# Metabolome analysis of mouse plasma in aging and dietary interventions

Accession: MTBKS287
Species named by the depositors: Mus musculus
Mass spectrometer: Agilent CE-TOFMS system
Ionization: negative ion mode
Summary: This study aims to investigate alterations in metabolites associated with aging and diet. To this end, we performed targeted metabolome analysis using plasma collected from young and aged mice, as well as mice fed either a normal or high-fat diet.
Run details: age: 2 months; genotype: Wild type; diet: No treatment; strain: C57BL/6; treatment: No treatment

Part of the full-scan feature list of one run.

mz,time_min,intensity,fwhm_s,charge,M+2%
60.944,22.55,2.5e3,9,-,-
120.728,22.56,3.0e3,5,-,-
144.996,22.56,1.8e3,20,-,-
58.971,22.57,4.3e3,6,-,-
120.173,22.58,6.9e3,5,-,-
58.660,22.58,3.8e3,5,-,-
106.021,22.58,1.9e3,15,-,-
120.498,22.61,3.6e3,5,-,-
121.694,22.62,1.5e3,7,-,-
61.117,22.63,2.6e3,5,-,-
60.166,22.64,6.4e3,7,-,-
119.962,22.65,6.6e3,5,-,-
118.932,22.65,1.6e3,7,-,-
62.085,22.65,1.4e3,9,-,-
118.223,22.66,2.0e3,4,-,-
150.044,22.66,1.3e3,9,-,-
60.269,22.67,5.9e3,3,-,-
60.310,22.67,5.4e3,6,-,-
58.633,22.67,3.9e3,6,-,-
94.995,22.67,1.4e3,9,-,-
178.072,22.67,1.3e3,31,-,-
92.190,22.68,4.7e3,5,-,-
61.783,22.69,1.5e3,7,-,-
60.202,22.71,6.3e3,9,-,-
58.900,22.71,4.2e3,7,-,-
72.994,22.71,1.4e3,35,-,-
60.672,22.72,3.2e3,6,-,-
89.024,22.72,1.3e3,5,-,-
120.651,22.73,3.2e3,8,-,-
120.907,22.73,2.5e3,5,-,-
121.547,22.73,1.6e3,5,-,-
61.902,22.73,1.4e3,11,-,-
60.636,22.74,3.3e3,3,-,-
61.354,22.74,1.9e3,6,-,-
77.022,22.74,1.8e3,26,-,-
118.552,22.74,1.6e3,5,-,-
60.161,22.75,7.1e3,8,-,-
58.660,22.75,4.0e3,9,-,-
194.989,22.75,2.2e3,25,-,-
119.981,22.76,6.1e3,5,-,-
682.021,22.76,1.6e3,7,-,-
61.838,22.77,1.4e3,6,-,-
89.027,22.78,1.6e3,3,-,-
121.143,22.79,2.7e3,6,-,-
61.140,22.79,2.5e3,5,-,-
61.372,22.79,2.0e3,9,-,-
61.499,22.79,1.9e3,5,-,-
61.586,22.81,1.6e3,7,-,-
60.166,22.82,6.7e3,9,-,-
60.265,22.82,5.8e3,5,-,-
92.396,22.82,3.1e3,3,-,-
61.609,22.84,1.6e3,8,-,-
92.218,22.85,4.2e3,6,-,-
120.933,22.85,2.3e3,5,-,-
118.603,22.85,1.8e3,11,-,-
120.862,22.86,2.7e3,6,-,-
194.984,22.86,2.2e3,18,-,-
118.337,22.86,1.9e3,7,-,-
94.996,22.86,1.5e3,3,-,-
150.043,22.86,1.4e3,6,-,-
66.001,22.86,1.3e3,15,-,-
121.855,22.86,1.3e3,6,-,-
60.681,22.87,3.2e3,7,-,-
121.508,22.87,1.8e3,7,-,-
121.829,22.87,1.3e3,5,-,-
120.964,22.88,2.4e3,5,-,-
144.996,22.88,1.7e3,6,-,-
61.509,22.89,1.8e3,5,-,-
194.989,22.91,2.2e3,6,-,-
58.967,22.92,4.3e3,5,-,-
60.500,22.92,4.0e3,9,-,-
92.470,22.93,2.2e3,5,-,-
118.097,22.93,1.8e3,5,-,-
60.206,22.95,6.2e3,12,-,-
92.313,22.96,3.2e3,5,-,-
121.214,22.96,2.2e3,5,-,-
61.263,22.96,2.1e3,5,-,-
123.993,22.96,1.7e3,5,-,-
65.997,22.96,1.5e3,6,-,-
60.184,22.98,6.8e3,27,-,-
58.941,22.98,4.6e3,9,-,-
62.027,22.98,2.4e3,9,-,-
106.021,22.98,1.8e3,27,-,-
61.545,22.98,1.6e3,6,-,-
92.526,22.99,1.9e3,5,-,-
118.502,23.01,1.8e3,5,-,-
89.024,23.01,1.4e3,9,-,-
60.573,23.02,3.9e3,4,-,-
120.332,23.03,4.6e3,5,-,-
120.472,23.03,3.9e3,3,-,-
118.926,23.04,1.7e3,5,-,-
194.989,23.05,2.1e3,15,-,-
61.090,23.07,3.3e3,5,-,-
61.226,23.07,2.3e3,7,-,-
682.023,23.08,1.7e3,32,-,-
118.971,23.10,1.7e3,10,-,-
150.048,23.11,1.4e3,7,-,-
62.027,23.12,2.4e3,5,-,-
61.199,23.12,2.4e3,9,-,-
118.438,23.12,1.9e3,7,-,-
119.987,23.14,6.1e3,6,-,-
60.337,23.14,5.1e3,7,-,-
60.582,23.14,3.4e3,5,-,-
60.446,23.15,4.5e3,6,-,-
120.172,23.16,6.9e3,11,-,-
117.971,23.16,1.7e3,8,-,-
92.313,23.17,3.6e3,11,-,-
123.989,23.17,2.0e3,13,-,-
118.084,23.17,1.9e3,11,-,-
58.633,23.18,3.6e3,6,-,-
60.709,23.18,3.1e3,3,-,-
106.025,23.18,1.6e3,9,-,-
58.941,23.20,4.6e3,8,-,-
106.021,23.20,1.8e3,7,-,-
62.066,23.20,1.4e3,13,-,-
59.931,23.22,7.6e3,6,-,-
60.609,23.22,3.4e3,6,-,-
92.470,23.22,2.2e3,7,-,-
123.993,23.22,1.7e3,6,-,-
61.682,23.23,1.5e3,6,-,-
119.847,23.26,7.6e3,4,-,-
121.752,23.28,1.5e3,6,-,-
60.166,23.31,6.8e3,24,-,-
61.153,23.31,2.3e3,9,-,-
121.778,23.32,1.4e3,13,-,-
118.679,23.33,1.6e3,8,-,-
60.663,23.34,3.3e3,8,-,-
194.989,23.34,2.1e3,13,-,-
92.582,23.35,1.7e3,5,-,-
344.977,23.35,1.3e3,64,-,-
61.108,23.37,2.6e3,8,-,-
120.587,23.38,3.5e3,7,-,-
66.001,23.38,1.4e3,18,-,-
106.021,23.40,1.6e3,7,-,-
61.491,23.41,1.8e3,12,-,-
61.518,23.41,1.7e3,6,-,-
89.024,23.41,1.4e3,11,-,-
117.946,23.42,1.3e3,7,-,-
120.358,23.43,4.3e3,6,-,-
92.291,23.43,3.6e3,6,-,-
134.043,23.43,3.0e3,112,-,-
60.727,23.43,3.0e3,5,-,-
144.995,23.43,1.8e3,10,-,-
121.143,23.44,2.6e3,6,-,-
61.354,23.44,1.8e3,4,-,-
152.058,23.44,1.8e3,255,-,-
123.993,23.44,1.8e3,11,-,-
94.992,23.44,1.5e3,11,-,-
60.618,23.45,3.5e3,8,-,-
89.028,23.45,1.3e3,11,-,-
118.597,23.46,1.7e3,5,-,-
150.048,23.46,1.4e3,16,-,-
118.311,23.47,2.0e3,9,-,-
106.025,23.47,1.9e3,4,-,-
121.560,23.47,1.6e3,7,-,-
61.714,23.47,1.5e3,6,-,-
118.337,23.48,2.1e3,12,-,-
61.600,23.48,1.6e3,8,-,-
92.313,23.50,3.4e3,6,-,-
121.137,23.51,2.7e3,7,-,-
60.202,23.52,6.2e3,5,-,-
61.189,23.52,2.3e3,5,-,-
118.730,23.54,1.6e3,6,-,-
121.920,23.54,1.3e3,4,-,-
123.989,23.56,1.9e3,35,3,-
72.997,23.56,1.3e3,5,-,-
60.184,23.57,6.6e3,9,-,-
120.779,23.57,2.6e3,5,-,-
194.989,23.57,2.1e3,5,-,-
61.317,23.57,2.1e3,5,-,-
92.162,23.58,5.4e3,5,-,-
144.991,23.60,2.1e3,12,-,-
682.023,23.61,1.6e3,69,-,-
62.140,23.61,1.4e3,5,-,-
58.766,23.65,4.1e3,7,-,-
60.627,23.65,3.4e3,6,-,-
121.586,23.65,1.7e3,5,-,-
121.611,23.65,1.6e3,8,-,-
61.819,23.65,1.4e3,5,-,-
194.983,23.66,2.2e3,12,-,-
124.040,23.66,1.6e3,5,-,-
58.793,23.69,4.1e3,4,-,-
60.184,23.70,6.5e3,11,-,-
61.856,23.70,1.4e3,5,-,-
92.223,23.71,4.6e3,6,-,-
120.173,23.72,7.1e3,11,-,-
58.606,23.72,3.5e3,5,-,-
121.682,23.72,1.5e3,3,-,-
118.009,23.73,1.7e3,6,-,-
60.360,23.74,4.9e3,7,-,-
58.941,23.74,4.5e3,8,-,-
123.993,23.74,1.6e3,5,-,-
150.048,23.74,1.3e3,13,-,-
118.666,23.75,1.7e3,7,-,-
77.023,23.75,1.6e3,20,-,-
120.395,23.76,4.6e3,9,-,-
92.291,23.76,3.6e3,4,-,-
60.604,23.77,3.5e3,3,-,-
94.991,23.77,1.3e3,3,-,-
682.023,23.79,1.6e3,69,-,-
